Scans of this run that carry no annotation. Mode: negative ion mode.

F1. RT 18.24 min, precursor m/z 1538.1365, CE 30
| m/e | int |
| ----- | ----- |
| 62.181 | 2 |
| 72.853 | 2 |
| 83.005 | 2 |
| 86.275 | 2 |
| 91.808 | 17 |
| 109.186 | 2 |
| 127.837 | 2 |
| 135.129 | 3 |
| 147.965 | 2 |
| 149.241 | 2 |
| 255.233 | 100 |
| 264.577 | 2 |
| 280.554 | 2 |
| 281.248 | 44 |
| 396.253 | 3 |
| 480.308 | 3 |
| 718.534 | 10 |
| 744.562 | 16 |
| 886.014 | 3 |
| 1186.789 | 3 |

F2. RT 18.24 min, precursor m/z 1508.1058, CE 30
| m/e | int |
| ----- | ----- |
| 57.561 | 8 |
| 58.835 | 9 |
| 59.013 | 10 |
| 67.561 | 9 |
| 91.806 | 15 |
| 91.811 | 12 |
| 124.797 | 10 |
| 200.530 | 10 |
| 255.239 | 10 |
| 303.232 | 100 |
| 329.247 | 85 |
| 440.438 | 11 |
| 503.197 | 10 |
| 541.706 | 11 |
| 601.108 | 10 |
| 710.835 | 16 |
| 748.523 | 21 |
| 962.633 | 12 |
| 1125.586 | 12 |

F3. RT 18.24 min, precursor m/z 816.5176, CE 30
| m/e | int |
| ----- | ----- |
| 78.959 | 5 |
| 140.011 | 4 |
| 167.817 | 2 |
| 168.042 | 3 |
| 230.135 | 2 |
| 246.952 | 2 |
| 269.248 | 35 |
| 279.233 | 100 |
| 280.236 | 16 |
| 281.247 | 5 |
| 285.258 | 3 |
| 303.233 | 29 |
| 307.264 | 5 |
| 329.248 | 37 |
| 494.320 | 3 |
| 748.526 | 15 |
| 756.555 | 25 |

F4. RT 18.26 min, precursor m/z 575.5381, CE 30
| m/e | int |
| ----- | ----- |
| 223.206 | 15 |
| 240.233 | 12 |
| 241.217 | 8 |
| 244.266 | 15 |
| 266.249 | 62 |
| 270.282 | 12 |
| 273.293 | 3 |
| 282.244 | 9 |
| 292.107 | 2 |
| 481.511 | 10 |
| 497.507 | 5 |
| 499.520 | 11 |
| 529.533 | 100 |

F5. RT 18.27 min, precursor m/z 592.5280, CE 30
| m/e | int |
| ----- | ----- |
| 61.988 | 100 |

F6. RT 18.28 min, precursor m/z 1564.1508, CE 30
| m/e | int |
| ----- | ----- |
| 82.733 | 1 |
| 91.808 | 5 |
| 160.764 | 1 |
| 168.043 | 2 |
| 224.048 | 1 |
| 224.069 | 2 |
| 255.233 | 45 |
| 256.236 | 2 |
| 281.248 | 100 |
| 281.280 | 2 |
| 282.251 | 2 |
| 306.077 | 1 |
| 480.309 | 1 |
| 538.184 | 1 |
| 684.505 | 1 |
| 744.556 | 31 |
| 745.553 | 1 |
| 746.178 | 1 |

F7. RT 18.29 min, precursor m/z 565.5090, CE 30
| m/e | int |
| ----- | ----- |
| 57.990 | 77 |
| 105.007 | 86 |
| 184.982 | 87 |
| 258.778 | 100 |
| 400.825 | 98 |
| 471.159 | 99 |

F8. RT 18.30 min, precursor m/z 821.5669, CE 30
| m/e | int |
| ----- | ----- |
| 61.988 | 100 |
| 88.004 | 2 |
| 185.159 | 2 |
| 191.073 | 2 |
| 255.233 | 2 |
| 281.249 | 11 |
| 282.251 | 2 |
| 307.372 | 2 |
| 817.152 | 2 |

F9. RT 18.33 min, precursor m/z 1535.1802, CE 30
| m/e | int |
| ----- | ----- |
| 51.833 | 2 |
| 53.064 | 2 |
| 60.270 | 2 |
| 61.788 | 2 |
| 62.654 | 2 |
| 67.237 | 2 |
| 71.842 | 2 |
| 78.959 | 48 |
| 79.508 | 2 |
| 79.513 | 4 |
| 91.805 | 2 |
| 91.809 | 5 |
| 105.037 | 2 |
| 116.085 | 2 |
| 133.251 | 2 |
| 140.012 | 2 |
| 154.424 | 2 |
| 168.043 | 68 |
| 255.233 | 10 |
| 281.248 | 23 |
| 303.232 | 3 |
| 329.248 | 15 |
| 330.251 | 3 |
| 347.903 | 2 |
| 399.798 | 2 |
| 715.576 | 100 |
| 715.698 | 4 |
| 716.580 | 4 |
| 744.555 | 8 |
| 766.853 | 2 |
| 899.924 | 3 |
| 916.649 | 2 |

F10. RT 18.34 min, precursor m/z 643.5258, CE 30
| m/e | int |
| ----- | ----- |
| 68.996 | 42 |
| 78.998 | 1 |
| 94.925 | 1 |
| 112.986 | 100 |
| 130.965 | 1 |
| 137.178 | 1 |
| 218.275 | 1 |
| 371.241 | 1 |
| 554.628 | 1 |

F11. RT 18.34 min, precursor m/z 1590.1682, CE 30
| m/e | int |
| ----- | ----- |
| 62.481 | 2 |
| 63.497 | 2 |
| 91.297 | 2 |
| 91.805 | 4 |
| 91.811 | 4 |
| 93.053 | 2 |
| 107.680 | 2 |
| 137.800 | 2 |
| 168.043 | 2 |
| 216.633 | 2 |
| 255.233 | 25 |
| 256.236 | 3 |
| 281.248 | 100 |
| 282.251 | 18 |
| 377.323 | 2 |
| 744.552 | 7 |
| 745.567 | 4 |
| 770.569 | 9 |
| 771.584 | 6 |
| 1015.251 | 2 |

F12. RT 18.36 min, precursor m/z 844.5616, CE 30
| m/e | int |
| ----- | ----- |
| 59.013 | 1 |
| 66.939 | 1 |
| 78.959 | 3 |
| 112.985 | 8 |
| 168.043 | 4 |
| 224.068 | 4 |
| 259.242 | 11 |
| 269.249 | 4 |
| 270.251 | 2 |
| 283.264 | 68 |
| 303.233 | 100 |
| 304.236 | 2 |
| 305.249 | 3 |
| 306.252 | 7 |
| 414.251 | 2 |
| 508.338 | 3 |
| 550.917 | 2 |
| 794.573 | 30 |

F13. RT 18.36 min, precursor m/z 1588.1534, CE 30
| m/e | int |
| ----- | ----- |
| 59.242 | 3 |
| 71.691 | 3 |
| 78.959 | 13 |
| 80.226 | 3 |
| 91.808 | 28 |
| 148.531 | 3 |
| 155.068 | 3 |
| 168.043 | 18 |
| 193.007 | 3 |
| 224.070 | 4 |
| 230.559 | 3 |
| 255.233 | 100 |
| 276.911 | 4 |
| 283.263 | 30 |
| 303.233 | 51 |
| 349.737 | 3 |
| 378.307 | 3 |
| 404.549 | 4 |
| 715.576 | 5 |
| 716.577 | 7 |
| 718.535 | 21 |
| 794.569 | 32 |

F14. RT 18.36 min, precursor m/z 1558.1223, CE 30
| m/e | int |
| ----- | ----- |
| 56.218 | 8 |
| 58.482 | 7 |
| 62.445 | 7 |
| 88.950 | 9 |
| 91.808 | 38 |
| 100.660 | 8 |
| 124.917 | 9 |
| 140.011 | 15 |
| 153.381 | 10 |
| 153.393 | 10 |
| 174.775 | 11 |
| 175.299 | 10 |
| 303.233 | 88 |
| 304.235 | 12 |
| 329.249 | 100 |
| 330.252 | 37 |
| 436.283 | 14 |
| 462.298 | 15 |
| 608.601 | 13 |
| 748.520 | 53 |
| 749.528 | 60 |
| 847.262 | 13 |
| 958.356 | 12 |
| 1295.762 | 12 |
| 1532.274 | 12 |

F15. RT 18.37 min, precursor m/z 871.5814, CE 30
| m/e | int |
| ----- | ----- |
| 61.988 | 100 |
| 112.986 | 29 |
| 172.114 | 3 |
| 195.809 | 3 |
| 197.980 | 3 |
| 234.999 | 3 |
| 283.263 | 3 |
| 308.964 | 4 |
| 380.092 | 3 |
| 381.984 | 3 |
| 393.763 | 3 |
| 742.165 | 3 |
| 814.498 | 3 |

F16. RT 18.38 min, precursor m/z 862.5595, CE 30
| m/e | int |
| ----- | ----- |
| 78.959 | 37 |
| 95.957 | 2 |
| 96.970 | 10 |
| 102.957 | 2 |
| 143.836 | 2 |
| 152.996 | 56 |
| 223.001 | 11 |
| 240.987 | 2 |
| 241.012 | 48 |
| 259.023 | 7 |
| 281.248 | 100 |
| 281.280 | 2 |
| 283.234 | 3 |
| 283.264 | 93 |
| 297.038 | 3 |
| 311.295 | 76 |
| 312.298 | 2 |
| 315.049 | 2 |
| 327.232 | 5 |
| 329.248 | 3 |
| 410.717 | 1 |
| 419.257 | 13 |
| 447.288 | 14 |
| 465.296 | 6 |
| 466.292 | 2 |
| 581.306 | 8 |
| 775.527 | 10 |

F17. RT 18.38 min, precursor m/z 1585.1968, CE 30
| m/e | int |
| ----- | ----- |
| 52.120 | 3 |
| 60.144 | 3 |
| 61.842 | 3 |
| 62.081 | 3 |
| 71.239 | 3 |
| 72.620 | 3 |
| 76.914 | 3 |
| 78.959 | 35 |
| 79.513 | 4 |
| 87.817 | 3 |
| 91.807 | 13 |
| 157.308 | 3 |
| 168.043 | 60 |
| 187.058 | 3 |
| 195.016 | 4 |
| 239.865 | 4 |
| 240.577 | 4 |
| 258.168 | 4 |
| 265.672 | 4 |
| 283.265 | 5 |
| 303.233 | 16 |
| 320.295 | 4 |
| 329.249 | 8 |
| 475.180 | 3 |
| 715.575 | 100 |
| 716.570 | 4 |

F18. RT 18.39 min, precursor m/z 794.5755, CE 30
| m/e | int |
| ----- | ----- |
| 78.959 | 3 |
| 168.043 | 5 |
| 224.069 | 4 |
| 253.217 | 3 |
| 255.233 | 39 |
| 259.243 | 2 |
| 281.248 | 100 |
| 282.252 | 2 |
| 283.264 | 16 |
| 303.233 | 19 |
| 480.309 | 2 |
| 744.554 | 22 |
| 794.565 | 3 |

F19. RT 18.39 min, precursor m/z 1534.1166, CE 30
| m/e | int |
| ----- | ----- |
| 54.923 | 11 |
| 57.276 | 11 |
| 75.645 | 13 |
| 78.959 | 24 |
| 81.353 | 12 |
| 83.333 | 15 |
| 91.804 | 18 |
| 91.809 | 26 |
| 114.149 | 13 |
| 133.012 | 15 |
| 151.193 | 13 |
| 158.959 | 17 |
| 196.039 | 20 |
| 303.233 | 100 |
| 304.236 | 16 |
| 329.249 | 95 |
| 466.966 | 14 |
| 701.665 | 15 |
| 715.570 | 63 |
| 746.813 | 15 |
| 774.541 | 15 |
| 952.925 | 15 |
| 1047.505 | 17 |

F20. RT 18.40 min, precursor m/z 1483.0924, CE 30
| m/e | int |
| ----- | ----- |
| 66.023 | 10 |
| 78.958 | 13 |
| 183.165 | 11 |
| 251.180 | 12 |
| 303.232 | 100 |
| 304.236 | 13 |
| 351.293 | 11 |
| 411.284 | 12 |
| 465.230 | 13 |
| 513.843 | 13 |
| 722.513 | 18 |
| 739.150 | 13 |
| 755.521 | 14 |
| 1369.017 | 15 |

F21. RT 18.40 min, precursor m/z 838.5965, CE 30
| m/e | int |
| ----- | ----- |
| 78.959 | 21 |
| 96.969 | 3 |
| 152.996 | 41 |
| 283.264 | 100 |
| 284.267 | 4 |
| 285.259 | 2 |
| 329.248 | 13 |
| 331.264 | 20 |
| 419.256 | 18 |
| 437.268 | 9 |
| 466.331 | 3 |
| 467.253 | 2 |
| 751.529 | 21 |
| 778.579 | 7 |

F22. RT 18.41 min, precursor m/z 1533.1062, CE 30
| m/e | int |
| ----- | ----- |
| 56.724 | 10 |
| 60.468 | 10 |
| 61.845 | 9 |
| 66.937 | 10 |
| 75.869 | 12 |
| 78.959 | 15 |
| 79.777 | 11 |
| 91.807 | 24 |
| 153.281 | 12 |
| 250.750 | 11 |
| 256.612 | 12 |
| 262.562 | 15 |
| 303.233 | 100 |
| 304.236 | 21 |
| 436.283 | 20 |
| 610.367 | 14 |
| 946.461 | 14 |
| 1066.802 | 14 |

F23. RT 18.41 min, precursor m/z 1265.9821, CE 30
| m/e | int |
| ----- | ----- |
| 102.026 | 59 |
| 404.731 | 86 |
| 436.912 | 72 |
| 735.027 | 83 |
| 943.722 | 100 |
| 1062.841 | 94 |
| 1096.875 | 83 |

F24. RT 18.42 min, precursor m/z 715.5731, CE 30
| m/e | int |
| ----- | ----- |
| 76.899 | 5 |
| 78.959 | 55 |
| 80.956 | 6 |
| 168.043 | 65 |
| 225.161 | 6 |
| 255.233 | 37 |
| 256.236 | 28 |
| 279.233 | 100 |
| 279.795 | 7 |
| 280.236 | 85 |
| 598.161 | 8 |

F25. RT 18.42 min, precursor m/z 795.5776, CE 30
| m/e | int |
| ----- | ----- |
| 55.080 | 2 |
| 61.988 | 3 |
| 78.959 | 7 |
| 95.098 | 2 |
| 168.043 | 7 |
| 224.069 | 2 |
| 253.216 | 2 |
| 255.233 | 50 |
| 256.236 | 17 |
| 276.215 | 2 |
| 281.248 | 100 |
| 282.252 | 64 |
| 283.264 | 31 |
| 283.865 | 2 |
| 284.267 | 20 |
| 303.233 | 33 |
| 304.237 | 26 |
| 529.019 | 2 |
| 745.558 | 33 |
| 795.566 | 8 |

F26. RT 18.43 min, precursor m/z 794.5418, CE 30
| m/e | int |
| ----- | ----- |
| 59.013 | 1 |
| 78.959 | 5 |
| 168.043 | 6 |
| 224.069 | 4 |
| 253.217 | 4 |
| 255.233 | 39 |
| 259.241 | 2 |
| 281.248 | 100 |
| 282.252 | 3 |
| 283.264 | 35 |
| 303.233 | 47 |
| 480.308 | 3 |
| 508.338 | 3 |
| 744.556 | 21 |

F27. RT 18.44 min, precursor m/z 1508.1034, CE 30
| m/e | int |
| ----- | ----- |
| 57.482 | 15 |
| 64.971 | 15 |
| 67.024 | 15 |
| 91.805 | 21 |
| 91.810 | 39 |
| 97.866 | 17 |
| 118.782 | 18 |
| 121.863 | 16 |
| 127.965 | 20 |
| 160.115 | 16 |
| 166.932 | 17 |
| 180.445 | 19 |
| 211.823 | 18 |
| 237.318 | 18 |
| 253.214 | 22 |
| 266.303 | 19 |
| 302.344 | 18 |
| 303.233 | 100 |
| 329.247 | 30 |
| 336.731 | 21 |
| 488.233 | 20 |
| 630.445 | 20 |
| 748.524 | 30 |
| 1208.986 | 21 |
| 1255.967 | 19 |
| 1305.936 | 29 |

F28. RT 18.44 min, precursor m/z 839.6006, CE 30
| m/e | int |
| ----- | ----- |
| 59.013 | 2 |
| 78.959 | 35 |
| 96.969 | 7 |
| 152.996 | 60 |
| 154.000 | 3 |
| 283.264 | 100 |
| 283.295 | 4 |
| 284.268 | 61 |
| 285.259 | 2 |
| 286.262 | 3 |
| 299.876 | 2 |
| 329.249 | 28 |
| 330.252 | 13 |
| 331.264 | 22 |
| 332.268 | 13 |
| 355.435 | 2 |
| 377.248 | 2 |
| 419.257 | 20 |
| 420.261 | 12 |
| 437.266 | 8 |
| 466.328 | 11 |
| 467.250 | 2 |
| 467.333 | 8 |
| 506.714 | 2 |
| 751.528 | 4 |
| 752.532 | 32 |
| 779.453 | 2 |
| 779.577 | 22 |
| 837.669 | 2 |

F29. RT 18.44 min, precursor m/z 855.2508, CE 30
| m/e | int |
| ----- | ----- |
| 59.013 | 2 |
| 74.024 | 1 |
| 78.887 | 1 |
| 78.959 | 9 |
| 152.996 | 2 |
| 168.043 | 9 |
| 176.023 | 1 |
| 224.070 | 6 |
| 232.871 | 1 |
| 259.243 | 9 |
| 265.018 | 1 |
| 283.237 | 2 |
| 283.264 | 79 |
| 284.268 | 17 |
| 303.233 | 100 |
| 304.236 | 20 |
| 332.915 | 1 |
| 508.339 | 7 |
| 509.344 | 1 |
| 599.829 | 1 |
| 794.569 | 17 |
| 795.575 | 22 |

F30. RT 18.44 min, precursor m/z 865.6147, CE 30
| m/e | int |
| ----- | ----- |
| 57.064 | 4 |
| 78.959 | 45 |
| 96.970 | 8 |
| 119.094 | 4 |
| 132.126 | 4 |
| 152.996 | 42 |
| 223.000 | 10 |
| 241.012 | 50 |
| 242.016 | 9 |
| 243.018 | 8 |
| 281.248 | 81 |
| 282.252 | 71 |
| 283.264 | 100 |
| 284.268 | 61 |
| 285.271 | 27 |
| 329.248 | 6 |
| 355.266 | 19 |
| 356.267 | 19 |
| 419.258 | 18 |
| 654.338 | 6 |
| 805.588 | 9 |

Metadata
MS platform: Thermo Q Exactive Orbitrap
Run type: pooled QC
Method: negative mode
This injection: genotype: CHCHD10 S55L Het; sample source: Heart; chromatography: Reversed phase; Imtakt Cadenza CD-C18 (150 x 2.1mm, 3um); treatment: Control Diet
Dataset: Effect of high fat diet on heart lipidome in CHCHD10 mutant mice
